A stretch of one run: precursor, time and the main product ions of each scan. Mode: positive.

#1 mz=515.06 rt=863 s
• 283.33 → 8
• 327.13 → 5
• 329.29 → 8
• 345.10 → 29
• 347.24 → 17
• 353.15 → 20
• 371.24 → 14
• 373.14 → 6
• 383.27 → 13
• 385.49 → 7
• 391.11 → 14
• 410.03 → 6
• 439.40 → 10
• 453.34 → 44
• 454.37 → 8
• 455.21 → 40
• 457.38 → 15
• 469.14 → 10
• 479.30 → 26
• 483.40 → 14
• 485.27 → 6
• 487.08 → 11
• 490.44 → 20
• 496.71 → 36
• 497.43 → 100
• 500.16 → 13
• 503.40 → 54
• 505.77 → 38

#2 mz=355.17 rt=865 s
• 137.05 → 1
• 175.10 → 3
• 177.15 → 1
• 178.86 → 2
• 193.01 → 1
• 201.01 → 40
• 203.06 → 4
• 225.15 → 2
• 267.00 → 100
• 273.20 → 2
• 275.24 → 1
• 280.95 → 2
• 284.94 → 8
• 295.18 → 1
• 304.96 → 2
• 309.25 → 2
• 311.18 → 3
• 313.66 → 1
• 323.14 → 4
• 324.89 → 4
• 327.10 → 3
• 337.17 → 25
• 338.92 → 6
• 340.05 → 2

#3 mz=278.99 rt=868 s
• 151.10 → 1
• 159.00 → 7
• 172.97 → 3
• 177.03 → 3
• 178.90 → 5
• 187.00 → 36
• 189.03 → 2
• 191.01 → 5
• 201.10 → 17
• 204.95 → 3
• 205.96 → 1
• 211.01 → 7
• 214.95 → 87
• 217.07 → 1
• 219.03 → 20
• 229.09 → 14
• 234.98 → 1
• 236.21 → 3
• 237.09 → 2
• 247.02 → 100
• 251.17 → 2
• 260.18 → 1
• 261.18 → 4

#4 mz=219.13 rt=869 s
• 133.05 → 2
• 145.10 → 2
• 148.85 → 2
• 157.01 → 1
• 159.05 → 6
• 160.66 → 3
• 162.99 → 5
• 173.01 → 34
• 174.18 → 1
• 175.05 → 4
• 176.27 → 2
• 176.98 → 8
• 187.02 → 5
• 189.10 → 11
• 191.01 → 28
• 201.08 → 100
• 203.03 → 62
• 204.08 → 2
• 219.04 → 2

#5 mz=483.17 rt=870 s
• 234.05 → 3
• 236.08 → 4
• 261.22 → 1
• 302.49 → 3
• 303.33 → 3
• 318.07 → 5
• 319.16 → 52
• 320.13 → 51
• 321.09 → 100
• 381.26 → 2
• 388.18 → 1
• 393.30 → 4
• 398.16 → 4
• 399.16 → 4
• 402.12 → 2
• 405.28 → 2
• 410.16 → 1
• 411.29 → 3
• 421.23 → 4
• 423.20 → 2
• 439.37 → 2
• 441.76 → 6
• 447.09 → 2
• 449.50 → 1
• 453.31 → 2
• 464.64 → 4
• 465.30 → 19
• 467.02 → 2

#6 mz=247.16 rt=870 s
• 117.02 → 1
• 130.87 → 1
• 133.01 → 1
• 149.02 → 3
• 150.89 → 9
• 158.88 → 5
• 163.01 → 7
• 173.06 → 26
• 176.24 → 1
• 177.03 → 9
• 178.98 → 26
• 186.95 → 16
• 189.12 → 3
• 191.04 → 21
• 200.98 → 51
• 203.14 → 1
• 204.07 → 1
• 205.09 → 15
• 211.03 → 2
• 215.02 → 26
• 216.01 → 3
• 218.99 → 100
• 229.12 → 32
• 232.09 → 3
• 247.13 → 1

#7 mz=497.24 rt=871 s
• 195.06 → 7
• 286.93 → 14
• 321.02 → 62
• 329.46 → 8
• 334.53 → 15
• 335.13 → 53
• 347.23 → 14
• 355.15 → 11
• 359.96 → 8
• 380.22 → 9
• 383.20 → 10
• 384.29 → 10
• 396.96 → 8
• 409.24 → 17
• 411.57 → 12
• 412.26 → 12
• 413.45 → 23
• 435.37 → 32
• 437.32 → 21
• 439.31 → 9
• 451.18 → 18
• 453.52 → 7
• 456.02 → 18
• 461.27 → 21
• 465.13 → 17
• 469.45 → 7
• 475.38 → 7
• 479.33 → 100

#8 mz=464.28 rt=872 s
• 139.99 → 2
• 185.05 → 5
• 200.97 → 1
• 211.07 → 2
• 225.07 → 2
• 239.03 → 2
• 256.03 → 1
• 283.10 → 10
• 285.04 → 23
• 287.07 → 2
• 299.08 → 1
• 301.18 → 9
• 302.31 → 2
• 311.14 → 1
• 320.32 → 1
• 327.10 → 2
• 329.14 → 10
• 345.08 → 100
• 347.09 → 13
• 402.18 → 5
• 404.11 → 2
• 446.07 → 6
• 464.13 → 1

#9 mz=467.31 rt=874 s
• 177.05 → 9
• 178.93 → 7
• 273.38 → 8
• 287.11 → 7
• 305.17 → 11
• 312.22 → 7
• 321.03 → 6
• 323.23 → 23
• 329.14 → 8
• 365.18 → 90
• 381.46 → 10
• 386.74 → 12
• 387.48 → 7
• 405.15 → 32
• 406.19 → 12
• 407.15 → 41
• 408.07 → 12
• 413.33 → 7
• 415.28 → 12
• 421.31 → 6
• 423.36 → 33
• 426.06 → 17
• 431.37 → 26
• 437.66 → 7
• 439.30 → 8
• 449.35 → 100
• 450.02 → 21
• 467.05 → 6

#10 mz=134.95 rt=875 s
• 66.78 → 2
• 78.80 → 20
• 88.84 → 3
• 90.85 → 2
• 92.91 → 24
• 99.04 → 3
• 106.92 → 100
• 108.89 → 1
• 116.85 → 73
• 118.92 → 1
• 134.90 → 59

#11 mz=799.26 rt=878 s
• 343.56 → 1
• 351.27 → 4
• 363.03 → 7
• 365.31 → 2
• 373.28 → 1
• 381.15 → 3
• 425.19 → 2
• 440.23 → 3
• 457.12 → 2
• 487.11 → 1
• 505.16 → 15
• 513.16 → 1
• 535.37 → 12
• 591.30 → 1
• 604.65 → 1
• 605.40 → 2
• 619.29 → 3
• 636.48 → 8
• 637.21 → 100
• 638.10 → 2
• 665.49 → 1
• 709.47 → 2
• 755.77 → 2
• 767.19 → 4
• 769.26 → 13
• 771.45 → 2
• 780.64 → 2
• 784.21 → 3

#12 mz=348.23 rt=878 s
• 125.90 → 44
• 126.89 → 4
• 144.94 → 36
• 150.09 → 4
• 155.98 → 3
• 162.83 → 4
• 168.02 → 17
• 168.85 → 4
• 181.19 → 3
• 186.01 → 17
• 186.89 → 6
• 204.01 → 14
• 204.96 → 4
• 209.07 → 3
• 228.05 → 8
• 229.11 → 7
• 246.32 → 2
• 247.00 → 30
• 250.11 → 4
• 268.16 → 18
• 271.01 → 3
• 286.15 → 26
• 289.10 → 3
• 294.20 → 3
• 302.07 → 5
• 307.00 → 4
• 312.06 → 21
• 330.20 → 100

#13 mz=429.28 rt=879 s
• 184.89 → 1
• 267.19 → 1
• 285.05 → 14
• 311.11 → 1
• 327.19 → 5
• 329.12 → 3
• 341.02 → 10
• 367.24 → 100
• 368.36 → 3
• 369.10 → 25
• 369.94 → 2
• 383.06 → 2
• 385.36 → 1
• 410.27 → 1
• 411.31 → 16

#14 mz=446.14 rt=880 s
• 144.94 → 1
• 187.08 → 1
• 190.91 → 2
• 204.93 → 1
• 206.31 → 1
• 253.06 → 2
• 271.01 → 11
• 284.42 → 2
• 288.52 → 17
• 289.18 → 47
• 299.29 → 1
• 304.84 → 1
• 306.92 → 100
• 309.05 → 2
• 371.74 → 2
• 389.49 → 2
• 411.15 → 32
• 414.13 → 1
• 428.14 → 4
• 428.86 → 10
• 430.17 → 10
• 437.41 → 2

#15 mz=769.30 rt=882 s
• 337.17 → 2
• 343.14 → 1
• 351.07 → 5
• 363.20 → 6
• 365.14 → 2
• 373.26 → 1
• 381.16 → 4
• 410.13 → 7
• 411.33 → 1
• 419.35 → 1
• 483.33 → 2
• 487.19 → 2
• 505.32 → 15
• 535.24 → 14
• 559.11 → 1
• 572.33 → 2
• 589.28 → 1
• 607.21 → 100
• 721.40 → 3
• 739.42 → 10
• 751.46 → 2
• 754.28 → 1

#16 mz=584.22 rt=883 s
• 162.89 → 7
• 332.11 → 1
• 346.05 → 1
• 347.20 → 1
• 376.20 → 2
• 404.16 → 20
• 422.04 → 100
• 504.26 → 1
• 537.90 → 1
• 547.88 → 2
• 552.22 → 1
• 566.10 → 16
• 567.85 → 1

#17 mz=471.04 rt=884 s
• 198.95 → 33
• 205.01 → 6
• 217.03 → 4
• 233.09 → 2
• 263.04 → 1
• 277.00 → 7
• 291.07 → 1
• 295.04 → 44
• 309.06 → 100
• 327.31 → 1
• 349.36 → 1
• 395.17 → 6
• 409.20 → 5
• 425.18 → 10
• 434.38 → 1
• 452.41 → 2
• 453.18 → 20
• 461.61 → 2

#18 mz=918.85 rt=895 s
• 380.23 → 12
• 392.96 → 15
• 472.37 → 19
• 473.60 → 14
• 529.34 → 23
• 529.97 → 15
• 531.34 → 18
• 546.37 → 19
• 600.14 → 28
• 652.73 → 23
• 680.61 → 11
• 689.68 → 12
• 708.09 → 11
• 724.61 → 14
• 736.50 → 33
• 755.75 → 42
• 757.22 → 38
• 772.32 → 16
• 798.37 → 15
• 828.38 → 18
• 830.46 → 21
• 862.05 → 12
• 874.34 → 24
• 882.36 → 25
• 887.59 → 35
• 888.45 → 54
• 889.22 → 12
• 900.32 → 100

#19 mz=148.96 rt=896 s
• 67.15 → 1
• 71.14 → 2
• 80.92 → 2
• 88.80 → 16
• 90.91 → 4
• 91.84 → 1
• 92.90 → 25
• 105.01 → 13
• 105.92 → 14
• 106.92 → 18
• 107.78 → 3
• 116.97 → 71
• 118.76 → 1
• 120.95 → 63
• 130.90 → 42
• 131.70 → 1
• 132.86 → 9
• 133.98 → 25
• 148.97 → 100

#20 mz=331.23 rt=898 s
• 135.82 → 3
• 136.97 → 6
• 180.03 → 2
• 182.80 → 3
• 186.21 → 3
• 207.98 → 3
• 217.16 → 3
• 219.07 → 3
• 225.19 → 6
• 238.19 → 5
• 241.02 → 2
• 248.79 → 3
• 266.09 → 4
• 271.17 → 8
• 272.03 → 3
• 273.14 → 33
• 274.09 → 5
• 280.94 → 7
• 285.18 → 9
• 286.99 → 17
• 290.07 → 15
• 299.38 → 5
• 301.18 → 4
• 303.17 → 8
• 313.18 → 30
• 314.35 → 10
• 316.04 → 4
• 331.31 → 100

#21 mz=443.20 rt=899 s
• 218.69 → 6
• 245.91 → 100
• 251.04 → 17
• 260.20 → 6
• 279.93 → 9
• 281.32 → 34
• 311.20 → 7
• 327.20 → 7
• 334.27 → 8
• 335.41 → 8
• 339.10 → 9
• 357.41 → 11
• 361.30 → 9
• 369.03 → 16
• 369.99 → 9
• 381.16 → 31
• 385.32 → 10
• 389.52 → 13
• 395.19 → 25
• 397.12 → 19
• 398.93 → 19
• 407.46 → 16
• 411.11 → 16
• 412.21 → 17
• 425.23 → 58
• 426.08 → 6
• 433.83 → 19
• 442.89 → 8

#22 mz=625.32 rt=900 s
• 227.21 → 1
• 311.21 → 1
• 318.06 → 2
• 319.19 → 23
• 329.13 → 11
• 378.84 → 1
• 463.24 → 1
• 480.53 → 2
• 481.19 → 11
• 523.23 → 5
• 540.27 → 3
• 541.39 → 2
• 545.39 → 4
• 553.50 → 2
• 563.22 → 100
• 564.23 → 3
• 565.33 → 22
• 568.73 → 1
• 581.02 → 1
• 593.27 → 1
• 595.34 → 4
• 607.25 → 23
• 625.51 → 2

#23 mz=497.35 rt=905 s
• 256.91 → 1
• 269.15 → 1
• 283.10 → 11
• 285.15 → 8
• 287.12 → 6
• 317.17 → 1
• 321.06 → 3
• 329.14 → 6
• 344.99 → 69
• 345.85 → 1
• 347.11 → 100
• 348.21 → 1
• 353.25 → 4
• 427.21 → 1
• 435.26 → 9
• 436.76 → 1
• 437.38 → 8
• 439.21 → 1
• 453.23 → 1
• 456.04 → 3
• 479.16 → 3

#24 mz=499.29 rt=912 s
• 185.01 → 2
• 203.08 → 2
• 227.13 → 3
• 257.00 → 3
• 269.15 → 1
• 285.10 → 17
• 287.00 → 17
• 329.19 → 9
• 337.37 → 3
• 339.55 → 2
• 345.02 → 2
• 347.13 → 76
• 349.18 → 1
• 355.18 → 32
• 367.34 → 1
• 397.21 → 5
• 417.12 → 3
• 423.12 → 1
• 424.12 → 3
• 437.28 → 100
• 438.22 → 2
• 439.24 → 62
• 453.10 → 2
• 455.26 → 4
• 458.05 → 3
• 469.09 → 2
• 471.32 → 1
• 481.28 → 17

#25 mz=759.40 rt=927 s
• 307.00 → 4
• 487.28 → 1
• 539.45 → 1
• 579.18 → 10
• 637.40 → 4
• 655.53 → 7
• 657.45 → 1
• 671.44 → 1
• 673.35 → 7
• 691.75 → 1
• 697.41 → 25
• 715.49 → 18
• 726.42 → 1
• 741.38 → 100
• 744.64 → 1
• 759.57 → 1

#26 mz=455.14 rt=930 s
• 177.06 → 1
• 188.96 → 8
• 198.95 → 100
• 216.96 → 6
• 233.04 → 6
• 247.07 → 1
• 261.05 → 16
• 279.07 → 65
• 293.12 → 27
• 323.39 → 1
• 365.20 → 2
• 367.61 → 3
• 393.22 → 1
• 409.13 → 4
• 423.39 → 1
• 425.13 → 5
• 436.53 → 2
• 437.20 → 18

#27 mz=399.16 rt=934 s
• 169.14 → 3
• 197.04 → 5
• 203.11 → 3
• 204.91 → 85
• 213.20 → 3
• 214.88 → 12
• 249.01 → 16
• 253.02 → 6
• 255.08 → 3
• 259.06 → 3
• 267.30 → 6
• 271.04 → 3
• 277.00 → 20
• 278.98 → 5
• 291.11 → 3
• 292.97 → 3
• 296.53 → 3
• 309.14 → 81
• 321.19 → 5
• 327.19 → 3
• 337.09 → 5
• 339.09 → 3
• 343.32 → 4
• 353.12 → 37
• 355.06 → 3
• 363.28 → 3
• 371.11 → 3
• 381.18 → 100

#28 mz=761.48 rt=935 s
• 525.41 → 2
• 639.51 → 2
• 657.47 → 6
• 673.59 → 1
• 675.55 → 9
• 681.51 → 1
• 685.27 → 1
• 699.45 → 28
• 717.43 → 27
• 728.47 → 1
• 741.55 → 1
• 743.41 → 100
• 744.10 → 1

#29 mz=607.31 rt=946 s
• 228.08 → 3
• 262.84 → 3
• 325.11 → 5
• 346.84 → 3
• 363.16 → 3
• 377.11 → 3
• 380.23 → 12
• 381.29 → 7
• 392.20 → 28
• 393.24 → 5
• 406.12 → 4
• 410.15 → 85
• 411.29 → 16
• 423.34 → 5
• 424.35 → 4
• 481.29 → 5
• 523.29 → 3
• 529.29 → 5
• 541.36 → 6
• 545.31 → 5
• 547.23 → 7
• 549.34 → 3
• 559.26 → 23
• 561.33 → 6
• 571.16 → 6
• 577.34 → 100
• 589.44 → 26
• 598.02 → 3

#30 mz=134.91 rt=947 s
• 57.19 → 2
• 78.89 → 7
• 89.01 → 6
• 90.91 → 5
• 92.93 → 20
• 106.96 → 66
• 116.85 → 100
• 134.90 → 88

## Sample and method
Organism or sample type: Actaea racemosa
Mass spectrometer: LTQ
Preparation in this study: Botanical extracts fractionated by chromatography, selected by DPPH antioxidant assay; LC-MS/MS on an LTQ instrument.
Run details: material: aerial parts; method: LTQ LC-MS/MS
Data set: Incorporating LC-MS/MS Analysis and the Dereplication of Natural Product Samples into an Upper-Division Undergraduate Laboratory Course
Keywords: Botanicals, Antioxidants
Accession: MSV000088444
